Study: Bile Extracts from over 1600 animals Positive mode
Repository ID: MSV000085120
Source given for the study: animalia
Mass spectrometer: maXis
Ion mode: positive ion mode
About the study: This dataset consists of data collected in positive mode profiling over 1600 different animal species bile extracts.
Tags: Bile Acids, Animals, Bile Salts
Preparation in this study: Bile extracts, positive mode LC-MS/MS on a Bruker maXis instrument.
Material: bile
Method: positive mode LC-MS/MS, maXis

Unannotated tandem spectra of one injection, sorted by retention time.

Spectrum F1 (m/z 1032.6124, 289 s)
339.268 [30]
417.336 [33]
462.267 [66]
464.281 [999]
465.285 [303]
466.285 [76]
479.285 [21]
480.263 [45]
482.294 [284]
483.297 [75]
484.290 [23]
497.294 [23]
498.289 [38]
500.302 [313]
501.302 [96]
502.306 [59]
522.282 [20]
952.672 [21]

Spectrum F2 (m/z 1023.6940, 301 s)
166.053 [65]
480.349 [33]
504.312 [64]
505.320 [23]
522.307 [46]
540.336 [27]
544.346 [337]
545.346 [116]
546.352 [44]
562.353 [341]
563.360 [149]
564.355 [47]
580.367 [189]
581.368 [59]
598.378 [999]
599.377 [373]
600.378 [118]
620.361 [119]

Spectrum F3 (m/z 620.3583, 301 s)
331.954 [34]
351.959 [27]
393.968 [78]
413.978 [44]
415.972 [43]
455.310 [37]
455.988 [61]
472.336 [33]
475.993 [70]
477.987 [117]
538.346 [29]
540.005 [327]
541.009 [32]
556.361 [306]
557.360 [85]
558.016 [111]
602.345 [34]
620.358 [999]

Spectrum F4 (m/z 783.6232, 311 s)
184.073 [578]
185.077 [46]
215.180 [17]
229.156 [11]
280.260 [27]
300.203 [11]
321.252 [39]
322.258 [18]
339.267 [126]
340.271 [34]
356.293 [999]
357.296 [238]
358.297 [34]
374.300 [126]
375.304 [42]
392.311 [90]
393.320 [26]
466.296 [22]

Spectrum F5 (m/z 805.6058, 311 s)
184.073 [701]
185.077 [80]
339.165 [50]
339.273 [98]
356.231 [86]
356.293 [255]
357.292 [94]
381.313 [50]
414.292 [999]
415.233 [53]
415.289 [181]
432.313 [86]
433.280 [59]
466.294 [207]
467.297 [127]
472.303 [65]
488.280 [82]
489.277 [56]

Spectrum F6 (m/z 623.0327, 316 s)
184.074 [60]
289.942 [74]
290.926 [70]
331.954 [104]
351.959 [90]
353.958 [51]
393.970 [222]
395.964 [47]
413.974 [125]
415.975 [189]
455.985 [213]
457.985 [61]
475.993 [278]
477.989 [391]
540.007 [999]
541.007 [112]
558.018 [332]
623.031 [895]

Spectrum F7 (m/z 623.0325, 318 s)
184.071 [53]
287.943 [57]
291.937 [49]
331.953 [84]
333.949 [46]
351.958 [95]
373.967 [56]
393.968 [205]
413.976 [105]
415.971 [110]
455.988 [184]
457.982 [56]
475.997 [238]
477.990 [367]
540.008 [999]
541.011 [123]
558.013 [276]
623.032 [923]

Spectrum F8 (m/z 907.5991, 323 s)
309.255 [143]
337.251 [61]
355.261 [256]
356.266 [64]
365.319 [86]
373.273 [386]
374.277 [95]
383.330 [124]
384.330 [39]
391.282 [259]
392.284 [63]
401.341 [79]
463.285 [999]
464.291 [285]
465.288 [100]
481.297 [527]
482.302 [160]
483.295 [40]

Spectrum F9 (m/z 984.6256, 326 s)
104.108 [137]
184.073 [312]
383.327 [95]
384.333 [61]
395.291 [121]
401.339 [70]
413.300 [235]
414.297 [72]
431.313 [65]
436.363 [65]
450.298 [67]
454.389 [77]
463.289 [226]
464.284 [81]
468.306 [999]
469.311 [205]
481.296 [189]
482.297 [94]

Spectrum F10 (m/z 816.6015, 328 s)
184.074 [30]
211.207 [16]
252.267 [41]
264.265 [16]
282.277 [999]
283.282 [188]
284.285 [20]
300.288 [219]
301.291 [47]

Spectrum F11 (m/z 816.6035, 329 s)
146.986 [16]
184.074 [189]
185.077 [19]
211.208 [26]
252.268 [38]
253.273 [23]
264.266 [26]
265.257 [17]
282.277 [999]
283.280 [286]
284.280 [16]
300.289 [219]
301.291 [47]
367.208 [19]
369.303 [20]
371.324 [18]
463.282 [19]
486.322 [38]

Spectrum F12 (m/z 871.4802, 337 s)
126.054 [79]
138.054 [118]
144.064 [24]
168.065 [132]
169.069 [22]
184.073 [63]
186.077 [257]
204.086 [999]
205.090 [83]
369.281 [57]
370.279 [24]
380.116 [156]
381.120 [26]
387.288 [44]
445.291 [320]
446.296 [181]
447.297 [53]
516.303 [28]

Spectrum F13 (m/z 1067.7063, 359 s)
104.108 [106]
146.983 [33]
184.073 [999]
185.077 [56]
485.262 [120]
486.268 [33]
496.340 [98]
497.346 [27]
522.355 [430]
523.358 [122]
524.363 [27]
544.337 [444]
545.339 [125]
546.354 [521]
547.359 [171]
548.361 [33]
1065.687 [35]
1067.712 [73]

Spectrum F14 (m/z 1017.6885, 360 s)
104.107 [96]
184.073 [999]
185.077 [50]
339.292 [22]
459.247 [32]
478.330 [34]
496.338 [614]
497.340 [165]
498.344 [22]
502.290 [23]
518.319 [70]
519.323 [28]
520.334 [72]
521.340 [25]
522.354 [345]
523.351 [92]
568.332 [26]
1017.696 [54]

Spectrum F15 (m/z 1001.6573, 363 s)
104.107 [107]
105.109 [11]
184.073 [254]
185.077 [14]
482.357 [22]
504.344 [54]
505.350 [17]
522.353 [999]
523.357 [269]
524.360 [56]

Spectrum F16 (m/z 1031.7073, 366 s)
104.107 [330]
184.072 [979]
185.081 [65]
339.289 [80]
480.285 [56]
485.265 [120]
496.335 [139]
504.346 [91]
510.353 [701]
511.360 [215]
518.320 [74]
522.354 [999]
523.356 [320]
524.367 [111]
532.325 [85]
544.334 [253]
545.348 [78]
1031.702 [85]

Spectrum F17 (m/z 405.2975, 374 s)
109.098 [189]
119.087 [193]
126.022 [331]
145.100 [533]
147.120 [181]
159.116 [226]
161.130 [195]
184.071 [581]
187.146 [196]
199.152 [356]
201.155 [217]
215.186 [145]
227.179 [182]
309.256 [999]
310.261 [143]
337.252 [202]
355.261 [278]
369.284 [306]

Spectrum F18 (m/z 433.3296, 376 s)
121.099 [156]
133.100 [239]
145.096 [187]
147.115 [200]
161.129 [201]
173.132 [161]
184.071 [647]
199.148 [253]
201.162 [155]
213.163 [396]
215.171 [201]
227.175 [354]
241.188 [244]
255.211 [560]
273.217 [322]
397.305 [999]
398.314 [210]
415.321 [210]

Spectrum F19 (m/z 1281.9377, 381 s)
184.073 [999]
185.077 [50]
496.344 [30]
522.356 [46]
524.370 [263]
525.371 [72]
546.357 [24]
758.571 [341]
759.573 [180]
760.579 [41]
780.546 [63]
781.550 [41]
782.568 [22]
784.588 [73]
785.587 [38]
806.575 [27]
1279.902 [24]
1281.934 [106]

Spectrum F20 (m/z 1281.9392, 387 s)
104.107 [53]
184.073 [999]
185.077 [60]
506.360 [20]
522.349 [13]
524.263 [29]
524.370 [632]
525.373 [172]
526.378 [39]
538.385 [16]
546.350 [21]
758.571 [581]
759.576 [287]
760.570 [79]
784.593 [25]
785.603 [13]
861.676 [28]
1281.944 [236]

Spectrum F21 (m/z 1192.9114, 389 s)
184.073 [999]
185.076 [56]
758.570 [748]
759.572 [336]
760.575 [86]
761.585 [15]

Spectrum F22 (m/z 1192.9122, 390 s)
184.072 [999]
185.076 [55]
758.567 [476]
759.574 [234]
760.573 [57]
761.579 [11]
780.550 [26]
781.551 [31]
782.559 [25]
783.569 [13]
784.581 [84]
785.587 [48]
786.593 [20]
788.611 [10]

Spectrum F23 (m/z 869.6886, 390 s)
173.021 [54]
175.149 [42]
184.073 [999]
185.077 [156]
341.267 [44]
341.304 [93]
371.290 [72]
397.303 [53]
399.324 [433]
400.310 [100]
425.292 [97]
468.309 [51]
468.343 [106]
487.278 [46]
546.362 [47]
570.422 [95]
689.525 [44]
813.484 [43]

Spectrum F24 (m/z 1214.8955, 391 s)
146.983 [71]
184.073 [796]
623.503 [73]
721.479 [120]
747.496 [150]
748.496 [77]
780.552 [923]
781.556 [416]
782.565 [165]
784.589 [243]
804.551 [80]
805.554 [73]
806.565 [999]
807.572 [515]
808.578 [262]
809.589 [76]
810.592 [186]
811.609 [77]

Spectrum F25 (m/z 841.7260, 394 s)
138.053 [61]
179.177 [47]
184.073 [649]
185.074 [86]
186.074 [56]
191.175 [50]
203.178 [89]
204.085 [210]
205.194 [58]
215.178 [74]
244.077 [192]
255.209 [52]
257.229 [75]
367.334 [999]
368.335 [377]
385.342 [323]
386.346 [92]
402.101 [291]

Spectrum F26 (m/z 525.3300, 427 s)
95.083 [27]
98.985 [20]
104.106 [115]
155.009 [52]
168.006 [36]
184.015 [20]
184.074 [999]
185.078 [86]
223.990 [17]
224.033 [89]
242.039 [20]
258.112 [23]
337.204 [68]
339.273 [24]
341.206 [28]
341.303 [370]
342.305 [109]
478.335 [24]

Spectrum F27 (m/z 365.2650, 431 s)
105.074 [35]
124.996 [21]
126.069 [22]
139.073 [44]
140.076 [23]
184.074 [146]
193.112 [22]
201.137 [24]
205.135 [24]
213.136 [24]
229.200 [21]
264.266 [93]
307.229 [25]
347.291 [26]
363.300 [35]
363.375 [23]
365.265 [999]

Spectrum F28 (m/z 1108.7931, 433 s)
146.981 [154]
164.992 [17]
184.071 [35]
575.501 [55]
576.496 [16]
597.484 [199]
598.490 [81]
599.487 [13]
721.479 [323]
722.479 [146]
723.490 [36]
780.263 [13]
780.552 [999]
781.554 [474]
782.557 [119]
783.565 [21]
806.562 [38]
807.580 [13]

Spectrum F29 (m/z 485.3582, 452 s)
130.062 [14]
141.089 [12]
149.021 [40]
150.078 [13]
184.050 [52]
184.072 [162]
185.074 [13]
188.144 [13]
214.177 [15]
243.187 [13]
304.167 [20]
338.146 [13]
374.310 [13]
450.295 [15]
450.348 [43]
482.377 [25]
483.386 [28]
485.355 [999]

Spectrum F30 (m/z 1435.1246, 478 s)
124.999 [11]
184.073 [999]
185.073 [36]
198.084 [15]
675.539 [367]
676.544 [135]
677.551 [27]
758.568 [16]
760.582 [220]
761.589 [86]
762.585 [26]
943.646 [46]
944.648 [20]
945.664 [11]
1433.096 [13]
1435.129 [142]

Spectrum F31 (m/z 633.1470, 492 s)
167.056 [96]
184.074 [91]
223.068 [83]
224.067 [61]
225.044 [83]
226.046 [104]
286.010 [55]
286.984 [39]
299.067 [72]
300.057 [92]
301.059 [60]
303.028 [45]
306.016 [37]
356.066 [59]
357.064 [166]
358.070 [37]
361.024 [70]
633.150 [999]

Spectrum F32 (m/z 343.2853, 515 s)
125.001 [70]
184.071 [999]
185.077 [73]
236.230 [98]
256.262 [34]
264.227 [59]
264.266 [429]
265.273 [142]
341.296 [37]

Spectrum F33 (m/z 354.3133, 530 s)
124.998 [16]
127.038 [5]
143.074 [29]
144.054 [9]
144.080 [51]
145.084 [9]
156.078 [5]
157.086 [10]
184.074 [104]
185.065 [5]
197.112 [5]
236.236 [12]
258.224 [9]
264.261 [37]
265.268 [14]
354.314 [999]

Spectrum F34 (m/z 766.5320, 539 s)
105.069 [39]
109.101 [44]
119.086 [40]
131.087 [66]
146.982 [41]
159.116 [34]
184.072 [662]
185.075 [132]
186.076 [73]
201.159 [41]
239.235 [94]
282.271 [36]
313.269 [99]
354.277 [79]
385.275 [58]
623.502 [999]
624.504 [511]
625.511 [152]

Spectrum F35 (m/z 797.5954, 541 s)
146.981 [119]
184.073 [999]
185.074 [55]
186.081 [15]
603.539 [22]
619.470 [19]
625.514 [75]
626.520 [36]
739.489 [13]
743.462 [20]
749.511 [86]
750.513 [34]
782.570 [38]
783.581 [16]
786.600 [103]
787.604 [69]
788.602 [19]
794.571 [28]

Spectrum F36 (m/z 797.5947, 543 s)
146.981 [106]
184.073 [999]
185.077 [57]
603.535 [17]
619.468 [16]
625.518 [69]
626.529 [34]
723.495 [23]
743.462 [21]
749.515 [102]
750.518 [45]
782.570 [45]
783.570 [24]
786.607 [127]
787.607 [52]
788.600 [15]
794.571 [20]
795.566 [20]

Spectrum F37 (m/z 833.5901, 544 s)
146.981 [262]
184.074 [999]
185.077 [95]
627.538 [43]
646.488 [61]
647.498 [41]
649.518 [127]
650.520 [74]
651.525 [54]
652.547 [25]
652.609 [40]
771.474 [29]
773.507 [68]
774.528 [27]
775.526 [28]
829.558 [30]
830.562 [31]
833.597 [42]

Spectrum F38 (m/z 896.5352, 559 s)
146.960 [108]
146.982 [424]
184.075 [201]
623.488 [155]
624.509 [65]
625.504 [64]
645.371 [60]
645.478 [834]
646.481 [386]
647.482 [99]
769.346 [66]
769.478 [686]
770.481 [322]
771.476 [113]
828.413 [114]
828.551 [999]
829.551 [465]
830.554 [164]

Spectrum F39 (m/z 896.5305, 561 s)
146.982 [455]
184.075 [78]
239.232 [79]
513.234 [65]
623.464 [66]
623.509 [134]
624.488 [99]
645.483 [727]
646.490 [381]
647.454 [94]
769.470 [974]
770.465 [274]
771.472 [99]
828.347 [74]
828.416 [110]
828.548 [999]
829.547 [500]
830.562 [122]

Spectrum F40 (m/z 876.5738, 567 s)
146.982 [999]
184.046 [58]
465.246 [76]
603.524 [182]
604.541 [136]
625.504 [471]
626.522 [234]
697.510 [74]
749.508 [343]
750.433 [81]
750.505 [161]
808.348 [61]
808.462 [103]
808.580 [864]
809.591 [505]
810.445 [64]
810.565 [173]
810.615 [119]

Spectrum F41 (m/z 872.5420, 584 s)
146.981 [802]
184.077 [106]
599.505 [178]
621.480 [775]
622.491 [436]
623.477 [86]
625.513 [175]
745.476 [696]
746.485 [263]
749.516 [185]
804.424 [119]
804.549 [999]
805.560 [462]
806.536 [131]
806.572 [137]
807.563 [94]
808.585 [372]
809.596 [104]

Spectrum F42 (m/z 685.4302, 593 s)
685.176 [9]
685.294 [58]
685.431 [999]
685.662 [7]

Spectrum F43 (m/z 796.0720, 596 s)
146.980 [114]
184.071 [999]
185.074 [66]
609.478 [34]
610.484 [25]
621.483 [52]
622.479 [27]
733.468 [27]
737.508 [36]
745.474 [93]
746.473 [36]
782.561 [109]
783.547 [52]
786.599 [43]
787.603 [26]
792.536 [52]
793.555 [35]
794.547 [29]

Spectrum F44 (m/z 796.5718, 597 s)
146.980 [122]
184.071 [999]
185.075 [74]
599.495 [24]
621.482 [71]
622.478 [32]
625.502 [24]
737.499 [29]
745.468 [57]
746.474 [33]
749.496 [41]
782.576 [85]
783.571 [58]
786.578 [44]
787.596 [21]
792.536 [33]
793.549 [25]
794.547 [38]

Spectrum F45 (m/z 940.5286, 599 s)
146.983 [469]
184.075 [82]
621.424 [106]
621.478 [546]
622.478 [237]
624.486 [79]
625.518 [117]
745.403 [83]
745.475 [330]
746.480 [209]
749.495 [119]
804.431 [68]
804.548 [999]
805.551 [441]
806.561 [96]
808.563 [204]
809.560 [79]
809.599 [72]

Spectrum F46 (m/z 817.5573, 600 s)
146.980 [195]
153.135 [70]
184.073 [999]
185.077 [94]
621.475 [83]
622.484 [58]
645.473 [56]
647.495 [98]
648.488 [46]
745.471 [150]
746.484 [45]
769.477 [101]
771.480 [98]
804.551 [200]
805.555 [92]
806.570 [70]
808.583 [132]
809.556 [48]

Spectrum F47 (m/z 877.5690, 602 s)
146.983 [999]
164.986 [117]
603.527 [320]
604.541 [135]
622.478 [215]
623.502 [115]
625.518 [570]
626.520 [183]
746.473 [246]
747.483 [123]
749.511 [474]
750.501 [242]
805.554 [259]
806.567 [157]
808.488 [132]
808.580 [977]
809.585 [542]
810.581 [135]

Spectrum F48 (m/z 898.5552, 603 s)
146.982 [893]
164.994 [161]
184.073 [314]
623.503 [212]
645.486 [733]
646.488 [228]
647.503 [694]
648.509 [276]
649.510 [199]
769.474 [492]
770.480 [260]
771.484 [538]
772.497 [329]
828.550 [991]
829.552 [466]
830.568 [999]
831.492 [193]
831.568 [584]

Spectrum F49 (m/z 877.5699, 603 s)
146.981 [993]
603.537 [170]
604.528 [99]
621.481 [104]
622.482 [172]
623.490 [120]
625.513 [683]
626.519 [274]
746.473 [193]
747.496 [127]
749.511 [570]
750.494 [238]
805.559 [171]
806.549 [173]
808.451 [104]
808.580 [999]
809.585 [575]
810.586 [225]

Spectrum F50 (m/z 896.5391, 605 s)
146.982 [854]
184.073 [366]
623.508 [147]
645.479 [823]
646.486 [258]
647.501 [714]
648.475 [135]
648.510 [145]
769.471 [516]
770.434 [161]
770.487 [440]
771.498 [704]
828.546 [827]
829.523 [348]
830.568 [999]
831.481 [157]
831.571 [348]
832.608 [133]

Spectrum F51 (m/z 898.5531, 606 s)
146.980 [959]
164.992 [136]
184.075 [171]
625.522 [231]
645.485 [883]
646.486 [455]
647.508 [834]
648.508 [449]
769.479 [448]
770.478 [282]
771.489 [524]
772.491 [221]
828.536 [589]
829.538 [369]
830.484 [235]
830.563 [999]
831.491 [142]
831.571 [394]

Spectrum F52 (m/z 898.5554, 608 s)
146.983 [999]
184.070 [178]
623.509 [119]
624.500 [132]
625.510 [118]
645.484 [576]
646.452 [195]
646.483 [235]
647.494 [562]
648.509 [242]
769.471 [568]
770.487 [226]
771.496 [402]
772.497 [208]
828.542 [496]
829.548 [305]
830.565 [918]
831.572 [552]

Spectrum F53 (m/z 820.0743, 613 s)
146.980 [195]
184.071 [999]
185.076 [46]
621.495 [76]
625.512 [87]
647.492 [159]
745.482 [154]
746.486 [85]
749.504 [58]
769.437 [56]
769.478 [62]
771.478 [125]
772.507 [85]
804.553 [263]
805.553 [103]
806.561 [97]
808.574 [205]
809.579 [100]

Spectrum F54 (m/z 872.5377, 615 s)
146.981 [449]
313.275 [88]
599.502 [145]
600.496 [61]
603.544 [54]
621.483 [783]
622.489 [343]
623.486 [105]
625.508 [150]
745.476 [627]
746.478 [321]
747.506 [43]
749.500 [141]
804.549 [999]
805.551 [415]
806.565 [101]
808.581 [278]
809.584 [67]

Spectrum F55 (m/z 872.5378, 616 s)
146.982 [539]
184.074 [70]
313.273 [76]
599.479 [103]
600.511 [82]
621.484 [837]
622.489 [317]
623.500 [82]
625.515 [174]
745.383 [85]
745.481 [588]
746.487 [305]
747.488 [78]
749.497 [96]
804.547 [999]
805.556 [421]
806.556 [146]
808.585 [309]

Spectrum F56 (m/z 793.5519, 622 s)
146.980 [177]
184.072 [999]
185.080 [70]
609.477 [59]
613.505 [41]
621.468 [68]
622.481 [38]
723.497 [42]
733.482 [84]
735.492 [53]
737.514 [50]
745.469 [53]
746.476 [40]
749.504 [35]
782.567 [87]
783.571 [64]
786.592 [35]
793.540 [42]

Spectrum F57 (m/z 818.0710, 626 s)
146.983 [302]
184.074 [999]
185.075 [83]
621.480 [100]
622.494 [70]
625.521 [74]
647.499 [103]
648.511 [60]
745.484 [145]
749.523 [67]
769.486 [85]
771.501 [138]
772.497 [56]
804.556 [250]
805.566 [116]
808.592 [153]
809.600 [111]
816.557 [61]

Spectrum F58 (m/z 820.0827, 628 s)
146.982 [219]
184.074 [999]
621.481 [149]
625.520 [84]
647.505 [130]
648.501 [113]
745.470 [108]
746.484 [67]
749.509 [125]
754.550 [72]
769.478 [62]
771.495 [219]
772.510 [70]
804.558 [195]
805.555 [98]
806.577 [69]
808.593 [191]
809.584 [157]

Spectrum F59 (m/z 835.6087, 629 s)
146.982 [995]
164.993 [67]
184.074 [999]
626.518 [155]
627.525 [77]
647.510 [88]
648.504 [485]
649.509 [405]
650.519 [154]
651.532 [222]
652.532 [91]
772.501 [289]
773.512 [124]
775.527 [137]
831.573 [336]
832.574 [258]
833.588 [86]
835.614 [87]

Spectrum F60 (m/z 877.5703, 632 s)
146.981 [893]
184.070 [94]
603.535 [320]
604.535 [98]
622.491 [159]
623.505 [108]
625.516 [651]
626.519 [260]
627.515 [93]
746.486 [83]
749.508 [517]
750.525 [246]
805.560 [155]
806.553 [114]
808.451 [71]
808.578 [999]
809.591 [528]
810.590 [200]
